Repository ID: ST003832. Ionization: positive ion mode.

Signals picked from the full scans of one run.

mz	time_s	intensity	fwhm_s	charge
414.104	494	1.6e5	24	-
177.088	494	1.2e5	15	-
462.141	494	1.0e5	12	-
347.088	494	9.2e4	7	-
331.044	494	7.9e4	12	-
361.123	494	6.9e4	19	-
255.107	494	4.7e4	15	-
413.107	494	3.9e4	10	-
98.984	495	2.5e5	6	-
336.092	495	2.1e5	25	-
214.071	495	2.1e5	15	-
232.081	495	2.0e5	43	-
216.050	495	1.2e5	13	-
361.208	495	8.2e4	15	-
150.076	495	7.6e4	28	-
339.120	495	7.0e4	12	-
362.071	495	6.8e4	28	-
440.119	495	6.7e4	63	-
417.113	495	6.0e4	9	-
377.099	495	4.5e4	19	-
256.263	497	2.1e5	28	-
212.104	497	1.3e5	35	-
344.090	497	1.3e5	15	-
438.158	497	8.3e4	9	-
247.068	497	6.7e4	9	-
247.139	497	6.4e4	12	-
140.071	497	6.1e4	10	-
413.121	497	5.7e4	13	-
365.107	497	5.5e4	7	-
395.109	497	5.2e4	12	-
400.243	497	5.1e4	16	-
325.092	497	4.5e4	13	-
305.110	498	2.8e5	12	-
202.071	498	1.2e5	27	-
321.092	498	1.2e5	21	-
119.034	498	1.1e5	18	-
228.123	498	7.7e4	32	-
311.028	498	6.8e4	7	-
155.010	498	6.5e4	10	-
328.104	498	6.4e4	9	-
292.066	498	5.7e4	13	-
342.048	498	5.6e4	7	-
277.199	498	5.5e4	15	-
332.063	500	4.3e5	13	-
98.984	500	3.0e5	7	-
337.019	500	2.7e5	16	-
178.071	500	2.5e5	16	-
227.102	500	2.4e5	25	-
441.118	500	2.3e5	15	-
295.050	500	2.1e5	15	-
245.113	500	2.0e5	25	-
411.104	500	1.4e5	15	-
186.076	500	1.4e5	16	-
386.109	500	1.3e5	13	-
390.083	500	1.1e5	22	-
340.104	500	9.5e4	12	-
408.106	500	9.4e4	7	-
352.055	500	9.4e4	10	-
160.061	500	9.3e4	21	-
285.013	500	8.9e4	13	-
455.046	500	8.6e4	10	-
187.041	500	8.5e4	12	-
488.070	500	7.9e4	10	-
356.118	500	7.4e4	15	-
201.039	500	6.8e4	13	-
315.037	500	6.5e4	9	-
140.011	500	5.4e4	7	-
200.040	500	5.0e4	12	-
390.096	501	4.4e5	15	-
319.009	501	4.2e5	13	-
442.116	501	3.8e5	15	1
413.062	501	2.7e5	16	-
279.071	501	2.0e5	24	-
263.057	501	1.9e5	13	-
328.087	501	1.5e5	16	-
280.070	501	1.5e5	15	-
244.081	501	1.2e5	25	-
382.114	501	1.1e5	13	-
458.076	501	1.0e5	10	-
239.066	501	9.8e4	15	-
217.070	501	9.4e4	28	-
438.102	501	9.3e4	13	-
463.031	501	8.5e4	10	-
129.035	501	8.0e4	12	-
154.071	501	7.8e4	6	-
481.042	501	7.7e4	9	-
407.039	501	7.3e4	7	-
412.066	501	7.1e4	12	-
189.056	501	6.7e4	10	-
393.100	501	6.6e4	7	-
414.996	501	6.4e4	10	-
476.086	501	5.8e4	7	-
176.114	501	5.7e4	9	-
230.066	501	5.3e4	34	-
217.051	501	5.1e4	10	-
159.026	501	5.0e4	7	-
237.196	501	4.6e4	54	-
241.066	501	4.2e4	10	-
447.072	503	3.1e5	16	-
446.074	503	1.5e5	22	-
224.076	503	1.1e5	29	-
472.239	503	1.0e5	12	-
336.076	503	9.9e4	15	-
334.983	503	8.3e4	10	-
410.041	503	6.8e4	10	-
471.113	503	6.7e4	13	-
364.123	503	5.7e4	12	-
789.616	503	4.0e4	16	-
235.062	504	1.8e5	15	-
181.008	504	1.1e5	16	-
369.094	504	8.2e4	16	-
172.061	504	7.3e4	9	-
129.077	504	4.9e4	22	-
189.196	505	4.9e5	32	-
495.139	505	3.7e5	18	1
472.110	505	3.0e5	13	-
400.125	505	2.8e5	28	-
248.076	505	2.4e5	29	-
366.139	505	2.2e5	32	-
333.092	505	2.1e5	16	-
235.092	505	2.0e5	22	-
318.026	505	1.7e5	18	-
200.017	505	1.4e5	27	-
216.086	505	1.3e5	25	-
223.092	505	1.2e5	28	-
128.143	505	1.1e5	52	-
391.099	505	1.0e5	15	-
190.071	505	9.3e4	19	-
326.125	505	8.8e4	19	-
174.076	505	7.6e4	24	-
399.129	505	7.5e4	24	-
142.050	505	7.5e4	24	-
189.039	505	6.2e4	27	-
325.031	507	2.7e5	25	-
349.087	507	1.8e5	18	-
225.090	507	1.5e5	21	-
230.006	507	1.3e5	13	-
346.124	507	1.1e5	10	-
332.075	507	1.0e5	12	-
233.113	507	1.0e5	37	-
324.034	507	8.5e4	13	-
255.058	507	8.3e4	15	-
260.076	507	8.1e4	24	-
261.071	507	7.9e4	25	-
83.060	508	4.2e5	64	-
401.214	508	2.3e5	15	-
398.092	508	1.1e5	18	-
183.076	508	7.4e4	21	-
324.092	508	7.3e4	21	-
233.077	510	5.1e5	37	-
160.024	510	4.1e5	26	-
278.086	510	3.7e5	29	-
322.106	510	2.1e5	10	-
166.090	510	2.1e5	21	-
276.071	510	1.8e5	32	-
376.065	510	1.4e5	13	-
220.081	510	1.4e5	31	-
358.033	510	1.3e5	9	-
250.051	510	1.2e5	22	-
322.076	510	1.2e5	12	-
341.063	510	1.2e5	7	-
331.076	510	1.1e5	7	-
262.103	510	1.0e5	10	-
297.069	510	9.6e4	13	-
287.087	510	6.9e4	13	-
178.035	511	4.3e5	26	-
202.035	511	4.2e5	10	-
268.102	511	4.2e5	25	-
342.060	511	4.0e5	9	-
293.097	511	3.7e5	21	-
320.078	511	3.7e5	12	-
128.034	511	3.7e5	13	-
231.097	511	2.9e5	18	-
319.063	511	2.2e5	12	-
354.084	511	2.1e5	21	-
366.119	511	2.0e5	16	-
213.094	511	2.0e5	28	-
164.056	511	2.0e5	12	-
293.084	511	1.9e5	13	-
233.027	511	1.8e5	10	-
347.059	511	1.8e5	13	-
229.082	511	1.7e5	19	-
342.119	511	1.6e5	10	-
338.071	511	1.6e5	10	-
320.097	511	1.6e5	18	-
79.006	511	1.4e5	12	-
301.053	511	1.4e5	10	-
79.450	511	1.3e5	9	-
130.061	511	1.3e5	15	-
295.113	511	1.3e5	29	-
120.060	511	1.2e5	9	-
245.046	511	1.1e5	7	-
194.102	511	1.1e5	29	-
359.038	511	1.1e5	7	-
194.066	511	1.1e5	18	-
420.074	511	1.1e5	7	-
317.181	511	9.7e4	10	-
347.074	511	9.4e4	7	-
273.070	511	9.3e4	16	-
147.077	511	9.2e4	33	-
163.071	511	9.1e4	34	-
127.050	511	8.4e4	31	-
372.093	511	7.8e4	24	-
327.079	511	7.4e4	7	-
290.055	513	4.8e5	9	-
277.128	513	4.4e5	16	-
307.081	513	4.0e5	9	-
162.040	513	4.0e5	26	-
180.087	513	3.9e5	26	-
158.045	513	3.8e5	10	-
140.034	513	3.2e5	10	-
175.024	513	3.1e5	10	-
261.060	513	2.9e5	13	-
157.013	513	2.5e5	12	-
329.006	513	2.4e5	16	-
395.047	513	2.3e5	12	-
312.037	513	2.2e5	10	-
294.081	513	2.2e5	29	-
248.016	513	2.2e5	10	-
180.050	513	2.1e5	9	-
228.090	513	2.1e5	18	-
613.152	513	1.9e5	12	-
84.044	513	1.9e5	22	-
277.102	513	1.9e5	52	-
213.048	513	1.8e5	12	-
344.041	513	1.8e5	12	-
264.088	513	1.8e5	13	-
364.068	513	1.7e5	10	-
266.087	513	1.7e5	28	-
305.097	513	1.6e5	49	-
662.060	513	1.5e5	12	-
410.128	513	1.4e5	41	-
266.115	513	1.4e5	32	-
188.055	513	1.4e5	15	-
307.065	513	1.3e5	13	-
250.988	513	1.2e5	13	-
314.107	513	1.2e5	6	-
190.082	513	1.2e5	10	-
200.055	513	1.1e5	16	-
172.024	513	1.0e5	10	-
409.113	513	1.0e5	13	-
218.066	513	9.6e4	24	-
154.050	513	7.2e4	10	-
391.052	514	5.1e5	12	-
129.018	514	4.9e5	9	-
410.109	514	4.1e5	16	-
274.092	514	3.9e5	10	-
215.066	514	3.4e5	16	-
721.053	514	3.3e5	13	-
450.047	514	2.9e5	12	-
258.044	514	2.8e5	10	-
660.062	514	2.8e5	10	-
162.076	514	2.7e5	21	-
658.066	514	2.5e5	9	-
113.035	514	2.4e5	10	-
382.133	514	2.4e5	10	-
79.229	514	2.3e5	12	-
314.084	514	2.1e5	9	-
111.008	514	2.0e5	13	-
607.059	514	1.8e5	13	-
415.120	514	1.8e5	9	-
464.082	514	1.7e5	15	-
329.118	514	1.7e5	13	-
189.051	514	1.7e5	10	-
656.069	514	1.6e5	12	-
284.294	514	1.5e5	26	-
144.066	514	1.4e5	28	-
289.041	514	1.4e5	12	-
244.190	514	1.2e5	109	-
232.092	514	1.1e5	59	-
79.227	514	9.6e4	13	-
723.050	514	9.5e4	10	-
78.785	514	8.7e4	12	-
231.061	514	8.2e4	29	-
238.092	514	7.8e4	34	-
407.081	514	7.6e4	13	-
138.055	514	7.2e4	53	-
287.043	516	4.8e5	12	-
442.059	516	4.6e5	12	-
393.049	516	4.4e5	12	-
503.050	516	3.4e5	10	-
283.049	516	3.3e5	13	-
194.085	516	2.9e5	29	-
332.146	516	2.7e5	13	-
495.062	516	2.6e5	9	-
375.198	516	2.6e5	13	-
327.103	516	2.4e5	13	-
310.124	516	2.4e5	9	-
552.060	516	2.3e5	9	1
79.450	516	2.3e5	7	-
605.062	516	2.2e5	10	-
181.038	516	2.2e5	13	-
265.103	516	2.2e5	32	-
389.056	516	2.2e5	12	-
292.113	516	2.2e5	13	-
189.985	516	2.1e5	13	-
159.040	516	1.4e5	10	-
550.062	516	1.2e5	10	-
315.134	516	1.2e5	7	-
79.672	516	1.2e5	10	-
328.113	516	1.2e5	15	-
339.103	516	1.1e5	29	-
438.087	516	1.0e5	6	-
112.039	516	8.8e4	12	-
230.046	516	8.4e4	12	-
124.073	517	4.9e5	9	-
88.112	517	4.7e5	15	-
143.045	517	4.0e5	29	-
311.108	517	3.6e5	12	-
218.114	517	3.3e5	15	-
130.050	517	3.2e5	28	-
270.022	517	3.0e5	10	-
157.074	517	2.8e5	10	-
367.096	517	2.4e5	12	-
237.108	517	2.4e5	28	-
410.073	517	2.1e5	13	-
276.195	517	2.1e5	50	-
276.088	517	2.1e5	9	-
236.076	517	1.6e5	10	-
342.102	517	1.5e5	13	-
292.102	517	1.5e5	12	-
249.119	517	1.2e5	16	-
285.995	517	1.2e5	7	-
144.048	517	1.1e5	12	-
394.134	517	1.1e5	13	-
208.093	517	1.1e5	6	-
127.080	517	9.8e4	9	-
274.274	517	9.3e4	35	-
117.076	517	9.2e4	12	-
153.066	517	9.1e4	32	-
121.063	517	8.7e4	10	-
603.065	517	8.3e4	10	-
122.096	519	3.7e5	111	-
412.116	519	3.1e5	7	-
117.113	519	2.6e5	19	-
153.090	519	2.3e5	15	-
204.064	519	2.0e5	15	-
167.092	519	2.0e5	12	-
256.984	519	1.5e5	19	-
111.019	519	1.4e5	16	-
82.052	519	1.3e5	7	-
379.097	519	1.2e5	10	-
323.108	519	1.0e5	27	-
241.154	519	6.3e4	28	-
322.124	520	3.6e5	12	-
343.153	520	3.3e5	15	-
135.096	520	2.7e5	12	-
304.113	520	1.2e5	15	-
178.059	520	1.0e5	12	-
349.117	520	9.9e4	18	-
258.087	522	1.9e5	15	-
258.066	522	1.3e5	13	-
258.136	522	9.3e4	16	-
172.153	522	8.2e4	28	-
469.197	522	7.7e4	12	-
157.097	522	5.3e4	15	-
310.113	523	3.7e5	18	-
203.056	523	1.5e5	19	-
247.030	523	1.4e5	12	-
187.071	523	1.3e5	22	-
332.095	523	1.3e5	16	-
113.107	523	1.2e5	47	-
258.980	523	1.1e5	15	-
93.021	523	8.9e4	65	-
347.088	523	8.5e4	18	-
71.072	523	8.2e4	13	-
170.118	523	6.5e4	10	-
258.548	523	6.0e4	13	-
200.040	523	4.8e4	13	-
259.107	525	5.1e5	15	-
105.110	525	4.1e5	38	-
402.132	525	3.2e5	15	-
86.096	525	2.3e5	13	-
71.073	525	1.7e5	13	-
401.136	525	1.1e5	12	-
166.062	525	1.1e5	10	-
321.129	525	1.0e5	13	-
316.162	525	9.7e4	12	-
159.186	525	9.4e4	16	-
202.180	525	8.7e4	30	-
515.213	525	8.5e4	9	-
190.050	525	5.7e4	19	-
376.076	525	5.3e4	10	-
318.078	525	5.1e4	19	-
98.984	526	2.1e5	9	-
224.128	526	1.6e5	28	-
296.065	526	1.4e5	12	-
241.022	526	1.1e5	15	-
239.149	526	9.9e4	18	-
226.122	526	9.2e4	15	-
362.083	526	7.8e4	9	-
499.216	528	4.1e5	13	1
336.087	528	3.6e5	16	-
258.003	528	2.8e5	16	-
258.222	528	2.8e5	16	-
175.072	528	2.6e5	15	1
176.092	528	2.0e5	15	-
252.121	528	1.7e5	10	-
950.932	528	1.6e5	6	-
258.083	528	1.3e5	12	-
